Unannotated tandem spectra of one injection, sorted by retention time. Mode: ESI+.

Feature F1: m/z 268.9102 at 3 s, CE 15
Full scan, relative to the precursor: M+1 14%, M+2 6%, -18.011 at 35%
- Strong, 25-100%: 182.1943,192.8720,210.8798
- Medium, 5-25%: 137.9502,140.8627,182.8038,209.8672,228.8912,246.8991,250.1583

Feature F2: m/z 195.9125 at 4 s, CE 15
- Strong, 25-100%: 92.9676,106.9515,109.8846,113.9634,116.9329,118.9215,120.9549,138.9507,156.0403,191.0329

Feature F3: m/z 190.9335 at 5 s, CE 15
- Strong, 25-100%: 123.9412,132.0596,132.9043,150.9161
- Medium, 5-25%: 100.9316,107.0469,135.0477,135.0549,168.9235,178.0782

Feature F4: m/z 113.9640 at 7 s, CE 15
- Strong, 25-100%: 67.9173,80.0577,90.8798,91.9281

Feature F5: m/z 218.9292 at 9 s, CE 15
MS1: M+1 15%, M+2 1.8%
- Strong, 25-100%: 115.1164,132.9063,133.9120,144.8635,150.9162,154.9125,162.9300,176.8988,192.0933,204.0056

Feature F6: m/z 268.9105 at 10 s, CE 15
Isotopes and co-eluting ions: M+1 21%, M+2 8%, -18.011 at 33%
- Strong, 25-100%: 51.9768,125.9300,133.9936,164.9262,185.8891,185.8986,187.8771,192.8723,210.8856,256.9966

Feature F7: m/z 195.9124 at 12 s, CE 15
- Strong, 25-100%: 71.9390,110.0965,118.9232,121.0264,136.9339,138.9651,149.8783,157.9632,167.9137,173.9583

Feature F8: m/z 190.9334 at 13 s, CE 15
- Strong, 25-100%: 72.9353,77.0377,116.9291,132.9065,132.9105

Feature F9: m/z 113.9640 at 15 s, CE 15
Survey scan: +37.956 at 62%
- Strong, 25-100%: 70.0269,87.0998,94.8840,109.8618

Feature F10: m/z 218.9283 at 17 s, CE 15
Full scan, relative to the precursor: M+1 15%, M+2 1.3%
- Strong, 25-100%: 115.0541,130.9258,217.0847
- Medium, 5-25%: 114.9588,118.9203,131.9150,142.0635,151.9182,193.8935,210.8918

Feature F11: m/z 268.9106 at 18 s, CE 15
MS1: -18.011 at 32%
- Strong, 25-100%: 130.0671,140.8696,149.9052,155.8600,164.9251,180.2277,192.8699,209.9494,210.8822,220.0299

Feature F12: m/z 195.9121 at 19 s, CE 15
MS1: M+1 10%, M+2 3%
- Strong, 25-100%: 104.9562,113.9513,114.9482,118.9203,119.0656,120.9520,128.9819,138.9500,138.9633

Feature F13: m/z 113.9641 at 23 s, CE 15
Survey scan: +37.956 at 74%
- Strong, 25-100%: 56.9282,58.8358,63.7435,64.4384,66.3190,69.1996,80.2114,87.9579,97.4715,98.2184

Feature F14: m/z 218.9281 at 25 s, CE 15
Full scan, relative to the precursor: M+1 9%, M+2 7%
- Strong, 25-100%: 116.9101,130.9020,132.9048,133.9126,143.0768,146.9208,150.9146,151.9224
- Medium, 5-25%: 158.9239,212.0171

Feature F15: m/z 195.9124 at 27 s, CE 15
- Strong, 25-100%: 58.9519,69.9244,87.9453,131.8548,135.0444,136.9314,141.8643,158.0899,165.0837,166.1680

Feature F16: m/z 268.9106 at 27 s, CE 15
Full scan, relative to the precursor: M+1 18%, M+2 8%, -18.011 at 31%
- Strong, 25-100%: 168.8740,210.8817
- Medium, 5-25%: 141.8839,151.9643,153.1615,155.8622,167.9169,171.8905,193.8317,197.8882

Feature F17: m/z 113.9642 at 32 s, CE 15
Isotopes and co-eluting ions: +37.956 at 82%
- Strong, 25-100%: 53.6324,57.3329

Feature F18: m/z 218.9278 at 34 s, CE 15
- Strong, 25-100%: 93.9737,115.0554,128.0628,132.9042,148.9063,149.9290,151.9193
- Medium, 5-25%: 138.8892,161.0862,178.0651

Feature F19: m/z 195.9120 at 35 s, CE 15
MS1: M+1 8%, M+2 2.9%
- Strong, 25-100%: 97.9142,105.9975,110.9616,121.9012,121.9383,122.9504,133.9130,138.9546,173.0620,178.1342

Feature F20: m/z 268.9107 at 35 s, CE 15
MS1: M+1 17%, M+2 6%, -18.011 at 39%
- Strong, 25-100%: 166.1713,180.8718,210.8838,227.8836,229.1192
- Medium, 5-25%: 112.1140,128.0831,148.9217,174.9003,226.9311

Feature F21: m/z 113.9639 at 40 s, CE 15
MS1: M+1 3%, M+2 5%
- Strong, 25-100%: 62.1143

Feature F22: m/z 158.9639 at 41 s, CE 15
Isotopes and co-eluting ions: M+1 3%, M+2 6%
- Strong, 25-100%: 102.0941,144.7986

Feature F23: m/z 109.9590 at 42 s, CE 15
- Strong, 25-100%: 110.0735

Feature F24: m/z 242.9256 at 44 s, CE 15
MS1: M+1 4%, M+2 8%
- Strong, 25-100%: 99.0143,114.0635,122.9531,126.0256,163.9694,196.1053,203.0475,203.0569,221.2191,229.0808

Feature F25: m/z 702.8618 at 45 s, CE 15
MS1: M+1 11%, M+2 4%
- Strong, 25-100%: 169.9861,185.9644,191.0404,316.9814,439.7805
- Medium, 5-25%: 154.0573,203.0125,350.0106,378.8119,403.9394

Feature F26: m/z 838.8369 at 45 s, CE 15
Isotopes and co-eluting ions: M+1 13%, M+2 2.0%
- Strong, 25-100%: 112.8935,185.9590,204.0577,205.0506,388.8240,396.4698,403.8209,421.4311,546.0220,646.1825

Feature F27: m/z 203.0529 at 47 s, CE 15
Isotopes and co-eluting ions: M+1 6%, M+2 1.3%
- Strong, 25-100%: 64.0306,87.9781,94.0658,104.0779,126.0528,128.0032,132.0783,161.9021,174.1010,186.9011

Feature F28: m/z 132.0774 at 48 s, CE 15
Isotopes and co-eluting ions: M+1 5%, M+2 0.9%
- Strong, 25-100%: 132.1008

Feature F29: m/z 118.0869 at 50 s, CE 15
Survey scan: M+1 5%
- Strong, 25-100%: 88.9532

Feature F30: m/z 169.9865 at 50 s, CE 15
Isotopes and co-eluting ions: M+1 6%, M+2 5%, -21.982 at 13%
- Strong, 25-100%: 77.8946,90.9031,110.0704,128.1073,145.0901,153.0688

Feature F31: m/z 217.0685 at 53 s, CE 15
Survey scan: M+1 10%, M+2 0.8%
- Strong, 25-100%: 90.9043,92.9034,112.0621,118.0639,126.9517,128.0628,135.9287,175.1513,203.1441,204.0763

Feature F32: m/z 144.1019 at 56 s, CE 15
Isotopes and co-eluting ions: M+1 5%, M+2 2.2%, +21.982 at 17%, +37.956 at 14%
- Strong, 25-100%: 144.1016
- Medium, 5-25%: 143.0773

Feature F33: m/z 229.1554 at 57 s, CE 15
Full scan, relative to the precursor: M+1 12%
- Strong, 25-100%: 85.0253,97.9655,98.9765,128.9298,132.9381,139.9541,142.0843,148.9094,215.0893,229.1589

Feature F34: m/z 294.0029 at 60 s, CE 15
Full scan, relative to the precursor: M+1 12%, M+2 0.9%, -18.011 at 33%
- Strong, 25-100%: 98.9746,113.9407,115.9567,126.9494,138.8822,143.9507,149.9061,247.1763
- Medium, 5-25%: 83.9479,134.9698

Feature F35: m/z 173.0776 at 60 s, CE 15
- Strong, 25-100%: 90.9037,91.0415,102.9472,112.9552,113.9627,129.0580,131.9316,132.9277,134.9901,164.8760

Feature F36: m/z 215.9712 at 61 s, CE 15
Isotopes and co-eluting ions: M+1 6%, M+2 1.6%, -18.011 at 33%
- Strong, 25-100%: 84.0797,90.9015,113.9422,131.0729,133.0875,140.9670,147.9983,173.9164,175.0067,201.1037

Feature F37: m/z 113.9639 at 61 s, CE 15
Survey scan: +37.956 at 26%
- Strong, 25-100%: 68.7906,91.0528

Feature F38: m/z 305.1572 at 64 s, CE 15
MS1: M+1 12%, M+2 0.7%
- Strong, 25-100%: 305.1578
- Weak, 0-5%: 148.9249,207.8809,209.8680,209.8746,213.8354,236.1660

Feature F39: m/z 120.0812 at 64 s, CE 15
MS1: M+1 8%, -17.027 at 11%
- Strong, 25-100%: 102.0460,103.0545,114.9101,120.0775

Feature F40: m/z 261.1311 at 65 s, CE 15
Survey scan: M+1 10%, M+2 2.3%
- Strong, 25-100%: 84.9904,107.9884,127.9909,128.9944,134.9199,140.9974,156.8914,178.0768,178.8949,261.1284

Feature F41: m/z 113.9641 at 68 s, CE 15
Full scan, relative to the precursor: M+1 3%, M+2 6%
- Strong, 25-100%: 72.9392,88.8438

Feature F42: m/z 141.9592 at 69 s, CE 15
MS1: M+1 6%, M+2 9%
- Strong, 25-100%: 91.0547,117.0705

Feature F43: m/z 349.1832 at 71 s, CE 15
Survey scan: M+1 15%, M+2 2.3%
- Strong, 25-100%: 349.1828
- Weak, 0-5%: 132.9003,132.9059,204.8333,209.8713,209.8769,210.8750,211.8887,267.0002,306.6857

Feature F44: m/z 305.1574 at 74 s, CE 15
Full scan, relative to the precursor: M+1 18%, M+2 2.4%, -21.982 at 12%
- Strong, 25-100%: 132.9082,162.8833,207.8761,209.8731,210.8819,227.8829,245.8935,247.8507,259.7841,305.1567

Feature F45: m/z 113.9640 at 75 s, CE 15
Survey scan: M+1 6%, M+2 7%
- Strong, 25-100%: 85.0002,100.9330,103.8689

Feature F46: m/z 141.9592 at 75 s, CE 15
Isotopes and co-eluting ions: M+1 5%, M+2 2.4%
- Strong, 25-100%: 96.3561,116.0520,117.0708,124.2275,137.0164

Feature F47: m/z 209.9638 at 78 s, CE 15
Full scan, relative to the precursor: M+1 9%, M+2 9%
- Strong, 25-100%: 132.9036
- Medium, 5-25%: 72.9376,106.0581,126.0119,149.9057,150.9160,165.1281,168.9262,172.8603,196.9863

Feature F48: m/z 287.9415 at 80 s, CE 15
- Strong, 25-100%: 118.1020,132.9031,150.9130,150.9183,151.1953,168.9272,176.1322,210.8722,210.8810,227.8840

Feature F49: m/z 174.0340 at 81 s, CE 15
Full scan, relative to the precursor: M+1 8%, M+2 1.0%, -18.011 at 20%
- Strong, 25-100%: 70.9589,72.9338,72.9388,78.9843,89.0770,93.1295,143.9453,161.0788,170.0227,170.1746

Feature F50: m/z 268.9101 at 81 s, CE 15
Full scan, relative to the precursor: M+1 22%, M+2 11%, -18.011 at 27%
- Strong, 25-100%: 132.9015,132.9062,149.9070,150.9140,199.8710,210.8823,228.8918
- Medium, 5-25%: 83.9296,167.9141,167.9188

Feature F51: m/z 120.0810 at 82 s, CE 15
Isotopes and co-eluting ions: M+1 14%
- Strong, 25-100%: 78.0304,81.7247,114.0114

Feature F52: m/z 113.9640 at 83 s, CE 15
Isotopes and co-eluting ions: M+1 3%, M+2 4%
- Strong, 25-100%: 62.0689,64.9372,68.0601,79.9502,98.9632,101.9522,103.0526

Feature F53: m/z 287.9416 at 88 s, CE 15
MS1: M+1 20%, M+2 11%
- Strong, 25-100%: 132.9000,132.9059,133.9131,150.9137,165.1044,172.8624,209.8750,211.8734,233.8677,270.1200

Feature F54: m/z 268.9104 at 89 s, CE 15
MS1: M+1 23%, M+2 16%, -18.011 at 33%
- Strong, 25-100%: 132.9045,149.9066,150.9159,192.8706,210.8805,228.8934
- Medium, 5-25%: 133.9094,167.9171,168.9270,184.8668

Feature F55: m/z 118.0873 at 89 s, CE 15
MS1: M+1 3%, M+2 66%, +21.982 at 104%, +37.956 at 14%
- Strong, 25-100%: 91.0549,103.0578

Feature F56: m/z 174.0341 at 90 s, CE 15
- Strong, 25-100%: 70.9562,72.9372,113.9631,114.9875,116.9312,120.9544,138.9502,138.9548,148.1674,158.8136

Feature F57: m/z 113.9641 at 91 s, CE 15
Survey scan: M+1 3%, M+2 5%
- Strong, 25-100%: 55.6281,56.5541,63.5061,65.4308,69.9058,74.1723,88.6559,96.8352,104.2945,108.5926

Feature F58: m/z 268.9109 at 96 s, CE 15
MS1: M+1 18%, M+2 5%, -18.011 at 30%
- Strong, 25-100%: 132.9039,149.9082,150.9111,150.9158,167.9201,192.8720,210.8808,228.8925
- Medium, 5-25%: 168.9228,253.1292

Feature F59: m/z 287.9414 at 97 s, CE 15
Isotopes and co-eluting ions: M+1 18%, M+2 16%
- Strong, 25-100%: 132.9043,133.9129,150.9150,170.8646,172.8658,192.8676,209.8731,210.8728,227.8809,227.8878

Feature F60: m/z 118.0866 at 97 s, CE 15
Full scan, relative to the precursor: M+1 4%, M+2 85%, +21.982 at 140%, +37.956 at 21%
- Strong, 25-100%: 103.0529,103.0569

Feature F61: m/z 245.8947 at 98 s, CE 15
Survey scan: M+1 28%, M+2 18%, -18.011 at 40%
- Strong, 25-100%: 96.9621,129.0019,132.9010,132.9059,134.9217,148.9268,149.9077,150.9070,150.9190,150.9328

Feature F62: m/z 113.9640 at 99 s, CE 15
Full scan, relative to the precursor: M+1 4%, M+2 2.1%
- Strong, 25-100%: 56.8961,69.0472,89.0740,96.9588

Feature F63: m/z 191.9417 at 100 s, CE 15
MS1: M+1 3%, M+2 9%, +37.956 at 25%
- Strong, 25-100%: 132.9052,135.0445,135.0966
- Medium, 5-25%: 88.9388,107.0497,134.8937,137.8892,152.9139,173.9317,190.0213

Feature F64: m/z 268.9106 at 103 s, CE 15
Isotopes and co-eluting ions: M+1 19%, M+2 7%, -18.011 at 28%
- Strong, 25-100%: 132.9033,150.9141,169.8817,194.9387,210.8126,210.8833
- Medium, 5-25%: 78.9660,113.9746,168.9243,228.8851

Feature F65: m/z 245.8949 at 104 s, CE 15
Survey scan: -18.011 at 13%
- Strong, 25-100%: 62.9648,126.9709,132.9080,133.0673,133.9031,143.0368,149.9056,150.1762,170.8739,188.8663

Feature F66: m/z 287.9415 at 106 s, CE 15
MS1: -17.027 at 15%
- Strong, 25-100%: 130.9794,151.9231,192.8706,209.8750
- Medium, 5-25%: 81.0577,132.9046,144.8648,150.9120,172.8607,211.8704

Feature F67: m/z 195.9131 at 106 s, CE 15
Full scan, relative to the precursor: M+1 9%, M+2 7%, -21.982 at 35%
- Strong, 25-100%: 90.9485,114.9871,116.9321,136.0492,138.9667,153.1105,153.9137

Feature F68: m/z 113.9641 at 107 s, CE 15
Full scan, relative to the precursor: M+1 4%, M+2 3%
- Strong, 25-100%: 55.9840,64.0970,67.9037,78.0601

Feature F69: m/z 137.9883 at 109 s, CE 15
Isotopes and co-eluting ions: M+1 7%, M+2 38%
- Strong, 25-100%: 55.9342,80.9426,98.9609,100.9557,113.9656

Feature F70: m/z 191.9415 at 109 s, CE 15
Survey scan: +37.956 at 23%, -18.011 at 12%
- Strong, 25-100%: 107.0508,135.0435
- Medium, 5-25%: 132.9055,133.9056,150.9116,163.8883,173.9309

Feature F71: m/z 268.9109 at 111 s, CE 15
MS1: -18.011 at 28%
- Strong, 25-100%: 132.9043,150.9140,168.9238,210.8826
- Medium, 5-25%: 96.9599,149.9066,156.1207,167.9156,258.7901,261.3248

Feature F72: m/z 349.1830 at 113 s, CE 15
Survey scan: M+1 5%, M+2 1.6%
- Strong, 25-100%: 349.1843
- Medium, 5-25%: 192.8581,204.8273,204.8345,209.8724,214.9182,266.8293,266.8381,268.8384,325.2543

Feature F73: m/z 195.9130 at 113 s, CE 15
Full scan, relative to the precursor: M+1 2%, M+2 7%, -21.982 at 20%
- Strong, 25-100%: 70.9568,74.0968,94.9753,113.9657,114.9830,116.9693,120.9546,138.9506,138.9651,172.9814

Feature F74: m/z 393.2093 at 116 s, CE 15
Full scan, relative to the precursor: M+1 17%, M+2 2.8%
- Strong, 25-100%: 393.2101
- Weak, 0-5%: 154.8689,207.1036,214.0980,234.8736,258.9747,298.3246,321.0976,357.7855,384.2356

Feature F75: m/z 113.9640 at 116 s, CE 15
- Strong, 25-100%: 77.2701,94.7134

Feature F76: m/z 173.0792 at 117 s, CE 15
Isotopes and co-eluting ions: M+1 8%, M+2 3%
- Strong, 25-100%: 90.0441,114.9260,116.0511,157.0858,157.1006,159.1129,159.1195

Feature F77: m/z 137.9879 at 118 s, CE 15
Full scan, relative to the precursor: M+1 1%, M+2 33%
- Strong, 25-100%: 96.9613,98.9629

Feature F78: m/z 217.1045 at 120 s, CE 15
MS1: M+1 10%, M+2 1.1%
- Strong, 25-100%: 217.1072
- Medium, 5-25%: 110.8516,116.9314,130.9279,137.9614,172.0222,176.9008,202.1073,207.9347,210.1022

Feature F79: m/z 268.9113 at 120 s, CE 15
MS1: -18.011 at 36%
- Strong, 25-100%: 132.9055,149.9047,150.9160,152.9941,162.8772,167.9136,184.8199,210.0549,210.8817,213.1210

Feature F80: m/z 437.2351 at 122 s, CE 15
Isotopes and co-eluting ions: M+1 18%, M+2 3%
- Strong, 25-100%: 437.2352

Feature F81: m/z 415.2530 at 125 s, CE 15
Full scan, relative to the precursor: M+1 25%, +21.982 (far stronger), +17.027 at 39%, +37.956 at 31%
- Strong, 25-100%: 195.1165,207.9936,222.9182,248.8277,249.8392,258.8792,311.8363,335.0992,339.8398,355.7612

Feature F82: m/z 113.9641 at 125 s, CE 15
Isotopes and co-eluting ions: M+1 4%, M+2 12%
- Strong, 25-100%: 89.0370,107.9434

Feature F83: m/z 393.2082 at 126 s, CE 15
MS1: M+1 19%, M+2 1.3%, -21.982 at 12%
- Strong, 25-100%: 393.2104
- Weak, 0-5%: 82.0316,120.9786,151.0241,174.0220,191.0505,220.9509,244.8015,247.7392,307.8687

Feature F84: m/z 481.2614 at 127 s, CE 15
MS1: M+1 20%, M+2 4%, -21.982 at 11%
- Strong, 25-100%: 481.2608
- Weak, 0-5%: 53.8956,95.9795,211.2174,280.7187,343.0827,377.3223,383.2120,445.8631,445.8783

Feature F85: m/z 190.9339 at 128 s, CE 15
- Strong, 25-100%: 104.9562,107.0468,116.9674,128.0503,132.9009,132.9059,143.0848,152.9040,160.9604,181.9235

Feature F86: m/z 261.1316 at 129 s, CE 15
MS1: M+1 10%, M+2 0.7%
- Strong, 25-100%: 84.0446,131.9157,132.1034,132.9041,132.9160,133.0986,133.9135,134.0117,151.9260,180.9292

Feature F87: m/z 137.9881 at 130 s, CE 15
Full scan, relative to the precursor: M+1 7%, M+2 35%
- Strong, 25-100%: 96.9616

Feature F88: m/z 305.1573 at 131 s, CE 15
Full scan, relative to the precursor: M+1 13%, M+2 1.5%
- Strong, 25-100%: 305.1568
- Medium, 5-25%: 209.8740
- Weak, 0-5%: 121.9760,149.0238,172.0757,207.8798,227.8837,259.8177,279.7635,290.1624

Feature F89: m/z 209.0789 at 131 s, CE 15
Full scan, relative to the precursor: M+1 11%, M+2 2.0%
- Strong, 25-100%: 84.9589,132.9048,149.9065,168.9270
- Medium, 5-25%: 110.9740,119.0633,122.9720,148.0702,152.9870,158.9753

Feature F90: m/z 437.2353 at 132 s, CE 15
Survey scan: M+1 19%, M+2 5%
- Strong, 25-100%: 437.2345
- Weak, 0-5%: 100.1209,144.8882,170.0957,280.9666,287.9233,299.7928,312.0911,336.7165,413.4164

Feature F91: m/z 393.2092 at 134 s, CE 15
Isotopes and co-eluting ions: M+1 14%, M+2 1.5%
- Strong, 25-100%: 393.2090
- Medium, 5-25%: 148.0027,159.0975,280.3208,307.8661,310.3674,344.1238
- Weak, 0-5%: 189.0406,204.9218,288.3597

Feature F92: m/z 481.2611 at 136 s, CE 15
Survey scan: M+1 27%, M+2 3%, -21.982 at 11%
- Strong, 25-100%: 481.2611
- Weak, 0-5%: 212.9290,245.8244,341.0933,374.2296,406.8216,407.7913,421.3056,438.4516,447.5271

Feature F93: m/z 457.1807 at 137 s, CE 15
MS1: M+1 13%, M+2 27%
- Strong, 25-100%: 457.1801
- Medium, 5-25%: 421.2069
- Weak, 0-5%: 77.8802,318.9983,351.7486,355.0555,376.3610,411.7610,416.1204,421.1899

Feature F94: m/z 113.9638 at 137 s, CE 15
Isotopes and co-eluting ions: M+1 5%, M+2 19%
- Strong, 25-100%: 75.6110

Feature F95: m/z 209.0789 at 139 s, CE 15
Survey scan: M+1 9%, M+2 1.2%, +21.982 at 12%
- Strong, 25-100%: 110.8563,132.9016,132.9061,149.9078
- Medium, 5-25%: 59.0343,122.9499,144.0475,147.9950,167.9184,186.9310

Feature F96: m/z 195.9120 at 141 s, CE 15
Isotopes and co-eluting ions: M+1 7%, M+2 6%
- Strong, 25-100%: 68.9281,113.9408,117.1031,120.9572,122.9564,124.9645,135.9466,157.0153,157.9812,180.0793

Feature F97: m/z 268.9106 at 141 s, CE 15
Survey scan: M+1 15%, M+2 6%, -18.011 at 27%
- Strong, 25-100%: 95.0838,113.9437,132.9028,166.9361,207.1570,209.0518,210.8754,210.8812,218.9399,222.1042

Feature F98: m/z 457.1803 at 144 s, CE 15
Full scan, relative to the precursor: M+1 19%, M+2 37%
- Strong, 25-100%: 457.1804
- Medium, 5-25%: 421.2017
- Weak, 0-5%: 185.9982,196.1691,258.0046,271.1166,293.9010,381.2600,408.7956,422.2053

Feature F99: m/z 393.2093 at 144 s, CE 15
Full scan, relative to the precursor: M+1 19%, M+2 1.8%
- Strong, 25-100%: 79.0564,113.9773,171.0016,248.9603,302.8201,326.1413,340.9030,341.6612,342.8581,389.7893

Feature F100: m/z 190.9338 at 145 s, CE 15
- Strong, 25-100%: 72.9355,77.0381,107.0464,107.0516,107.9574,115.0535,135.0454,139.0513,150.9111,153.0215

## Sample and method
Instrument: Waters SYNAPT G2-S
